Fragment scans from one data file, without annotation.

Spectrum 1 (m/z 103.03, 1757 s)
**>15%** 103.03
**<15%** 60.06, 86.01, 86.03
